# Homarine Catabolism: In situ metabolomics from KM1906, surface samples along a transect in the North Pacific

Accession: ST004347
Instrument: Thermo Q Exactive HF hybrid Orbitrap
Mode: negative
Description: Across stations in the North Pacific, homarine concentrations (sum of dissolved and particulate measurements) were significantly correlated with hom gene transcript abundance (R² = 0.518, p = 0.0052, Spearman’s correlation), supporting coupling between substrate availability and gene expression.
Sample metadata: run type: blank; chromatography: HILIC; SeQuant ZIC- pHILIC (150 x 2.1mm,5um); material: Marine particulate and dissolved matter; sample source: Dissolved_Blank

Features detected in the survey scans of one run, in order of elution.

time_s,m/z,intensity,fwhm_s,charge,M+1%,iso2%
1167,178.934,5.6e4,6,-,-,-
1167,328.926,5.3e4,15,-,-,-
1167,99.044,4.9e4,21,-,-,-
1168,174.067,9.7e4,13,-,-,-
1168,178.062,8.8e4,35,-,-,-
1168,203.093,7.5e4,29,-,-,-
1168,183.067,7.0e4,11,-,-,-
1168,115.003,6.9e4,23,-,-,-
1169,157.051,3.0e5,9,-,-,-
1169,186.078,1.9e5,34,-,-,-
1169,144.056,1.5e5,9,-,-,-
1169,160.051,1.5e5,10,-,-,-
1169,132.019,5.2e4,7,-,-,-
1170,211.912,2.9e5,7,-,-,-
1170,212.240,1.3e5,12,-,-,-
1170,110.043,1.2e5,20,-,-,-
1170,74.992,7.6e4,42,-,-,-
1170,191.057,7.0e4,28,-,-,-
1170,61.970,7.0e4,5,-,-,-
1170,135.030,6.5e4,21,-,-,-
1170,92.032,6.2e4,28,-,-,-
1170,103.998,6.2e4,8,-,-,-
1170,176.082,5.9e4,12,-,-,-
1170,237.124,5.9e4,30,-,-,-
1170,61.116,5.6e4,8,-,-,-
1170,78.966,5.3e4,45,-,-,-
1170,135.067,5.0e4,14,-,-,-
1171,61.001,2.1e5,8,-,-,-
1171,191.093,8.5e4,10,-,-,-
1171,165.077,8.3e4,10,-,-,-
1171,133.059,7.4e4,14,-,-,-
1171,322.886,6.2e4,10,-,-,-
1173,123.750,4.3e4,11,-,-,-
1174,420.855,6.8e4,76,-,-,-
1174,113.023,6.4e4,7,-,-,-
1174,135.019,5.9e4,10,-,-,-
1175,165.041,6.7e4,17,-,-,-
1175,244.906,6.5e4,16,-,-,-
1175,154.061,6.4e4,20,-,-,-
1175,183.102,5.8e4,12,-,-,-
1176,138.030,1.2e5,8,-,-,-
1176,201.078,8.6e4,26,-,-,-
1176,141.030,7.3e4,8,-,-,-
1176,149.054,5.8e4,6,-,-,-
1176,147.030,5.7e4,24,-,-,-
1177,117.018,9.2e4,35,-,-,-
1177,193.073,8.2e4,22,-,-,-
1177,128.034,6.9e4,11,-,-,-
1177,205.073,6.3e4,14,-,-,-
1177,156.056,4.3e4,6,-,-,-
1178,108.019,1.9e5,27,-,-,-
1178,76.987,9.0e4,18,-,-,-
1178,61.009,5.8e4,17,-,-,-
1179,99.019,1.8e5,7,-,-,-
1179,174.962,6.5e4,35,-,-,-
1179,328.926,6.3e4,9,-,-,-
1180,272.922,4.5e4,15,-,-,-
1181,215.083,6.3e4,6,-,-,-
1181,123.796,4.4e4,15,-,-,-
1181,121.043,4.4e4,10,-,-,-
1182,99.044,7.4e4,11,-,-,-
1182,256.237,5.6e4,5,-,-,-
1183,72.008,7.3e4,37,-,-,-
1183,157.086,5.4e4,11,-,-,-
1183,146.024,4.6e4,8,-,-,-
1184,176.929,6.5e4,11,-,-,-
1186,235.122,8.3e4,35,-,-,-
1186,156.056,7.1e4,4,-,-,-
1186,116.079,5.1e4,8,-,-,-
1186,211.787,4.2e4,13,-,-,-
1187,89.013,9.3e4,27,-,-,-
1187,72.992,7.3e4,20,-,-,-
1189,133.040,1.4e5,15,-,-,-
1189,96.056,1.0e5,52,-,-,-
1189,77.968,7.5e4,24,-,-,-
1189,203.093,6.0e4,7,-,-,-
1189,225.089,5.9e4,8,-,-,-
1189,174.947,5.5e4,22,-,-,-
1189,165.019,5.2e4,4,-,-,-
1190,82.040,2.9e5,12,-,-,-
1190,158.944,4.7e4,9,-,-,-
1190,168.041,4.5e4,14,-,-,-
1192,87.019,6.7e4,24,-,-,-
1192,94.004,5.9e4,11,-,-,-
1192,113.023,4.6e4,10,-,-,-
1193,246.930,5.4e4,9,-,-,-
1193,172.007,3.4e4,7,-,-,-
1193,111.055,3.0e5,11,-,-,-
1193,159.067,2.9e5,8,-,-,-
1193,124.051,2.7e5,10,-,-,-
1193,108.019,2.7e5,10,-,-,-
1193,162.067,2.7e5,5,-,-,-
1193,65.997,2.6e5,4,-,-,-
1193,138.066,2.4e5,9,-,-,-
1193,125.035,2.3e5,7,-,-,-
1193,189.078,2.2e5,11,-,-,-
1193,147.067,2.2e5,8,-,-,-
1193,149.046,2.1e5,5,-,-,-
1193,187.062,2.0e5,7,-,-,-
1193,99.019,1.7e5,11,-,-,-
1193,111.019,1.7e5,11,-,-,-
1193,114.019,1.4e5,13,-,-,-
1193,113.035,1.3e5,11,-,-,-
1193,172.062,1.3e5,10,-,-,-
1193,138.030,1.3e5,7,-,-,-
1193,127.050,1.2e5,9,-,-,-
1193,161.046,1.2e5,15,-,-,-
1193,108.056,1.1e5,8,-,-,-
1193,100.039,1.1e5,26,-,-,-
1193,135.030,1.1e5,11,-,-,-
1193,151.051,9.1e4,16,-,-,-
1193,164.082,8.4e4,18,-,-,-
1193,204.088,7.8e4,7,-,-,-
1193,162.078,7.3e4,6,-,-,-
1193,156.056,6.5e4,7,-,-,-
1193,203.057,6.4e4,7,-,-,-
1193,182.057,6.3e4,6,-,-,-
1193,158.016,3.3e4,7,-,-,-
1194,121.040,2.8e5,5,-,-,-
1194,157.051,2.7e5,14,-,-,-
1194,186.078,2.4e5,10,-,-,-
1194,98.024,2.4e5,11,-,-,-
1194,137.035,2.2e5,7,-,-,-
1194,177.078,2.0e5,6,-,-,-
1194,152.046,1.9e5,5,-,-,-
1194,90.009,1.8e5,23,-,-,-
1194,173.046,1.7e5,5,-,-,-
1194,202.073,1.7e5,5,-,-,-
1194,166.062,1.6e5,6,-,-,-
1194,164.046,1.6e5,12,-,-,-
1194,146.072,1.5e5,5,-,-,-
1194,173.083,1.5e5,11,-,-,-
1194,123.019,1.4e5,5,-,-,-
1194,116.024,1.3e5,6,-,-,-
1194,161.083,1.3e5,9,-,-,-
1194,67.029,1.2e5,32,-,-,-
1194,201.078,1.2e5,13,-,-,-
1194,134.071,1.2e5,23,-,-,-
1194,165.078,1.1e5,10,-,-,-
1194,205.073,1.1e5,5,-,-,-
1194,120.019,1.0e5,12,-,-,-
1194,210.079,1.0e5,5,-,-,-
1194,184.062,9.5e4,6,-,-,-
1194,216.089,9.2e4,13,-,-,-
1194,191.057,9.2e4,12,-,-,-
1194,200.094,8.7e4,20,-,-,-
1194,183.067,8.0e4,5,-,-,-
1194,160.062,7.9e4,10,-,-,-
1194,151.062,7.0e4,14,-,-,-
1194,199.062,6.4e4,11,-,-,-
1194,165.041,6.2e4,21,-,-,-
1194,112.039,5.8e4,10,-,-,-
1194,185.083,5.8e4,13,-,-,-
1194,128.034,4.7e4,8,-,-,-
1194,93.000,3.7e4,6,-,-,-
1196,61.037,6.6e4,23,-,-,-
1199,113.060,6.2e4,26,-,-,-
1200,165.019,5.8e4,10,-,-,-
1201,358.881,1.3e5,44,-,-,-
1202,98.035,5.1e4,5,-,-,-
1203,94.004,5.2e4,6,-,-,-
1203,436.858,5.0e4,17,-,-,-
1204,111.019,1.8e5,6,-,-,-
1204,120.019,6.5e4,6,-,-,-
1204,160.062,5.1e4,8,-,-,-
1205,158.016,5.1e4,8,-,-,-
1206,392.863,5.4e4,8,-,-,-
1206,195.939,4.6e4,6,-,-,-
1207,103.998,3.6e4,8,-,-,-
1208,135.944,2.2e5,27,-,-,-
1208,150.937,8.9e4,8,-,-,-
1208,143.071,6.0e4,11,-,-,-
1208,178.934,5.4e4,13,-,-,-
1209,220.936,7.0e4,7,-,-,-
1209,74.992,5.4e4,12,-,-,-
1210,184.937,7.5e4,39,-,-,-
1210,61.009,4.8e4,9,-,-,-
1211,212.240,9.8e4,12,-,-,-
1211,280.903,5.1e4,8,-,-,-
1211,311.902,4.6e4,8,-,-,-
1212,96.987,6.6e4,15,-,-,-
1212,135.035,6.1e4,44,-,-,-
1212,172.007,5.9e4,18,-,-,-
1213,65.997,1.9e5,28,-,-,-
1213,69.008,1.3e5,39,-,-,-
1213,398.873,1.0e5,201,-,-,-
1213,206.950,6.4e4,8,-,-,-
1213,154.062,4.3e4,6,-,-,-
1214,82.040,1.7e5,11,-,-,-
1214,205.073,7.1e4,11,-,-,-
1214,164.082,5.8e4,13,-,-,-
1214,272.922,5.1e4,7,-,-,-
1214,256.237,4.8e4,15,-,-,-
1215,222.926,5.5e4,14,-,-,-
1215,63.961,4.9e4,15,-,-,-
1216,146.024,5.5e4,9,-,-,-
1217,81.045,2.7e5,8,-,-,-
1217,183.102,5.6e4,19,-,-,-
1217,380.863,5.5e4,6,-,-,-
1217,158.016,5.4e4,18,-,-,-
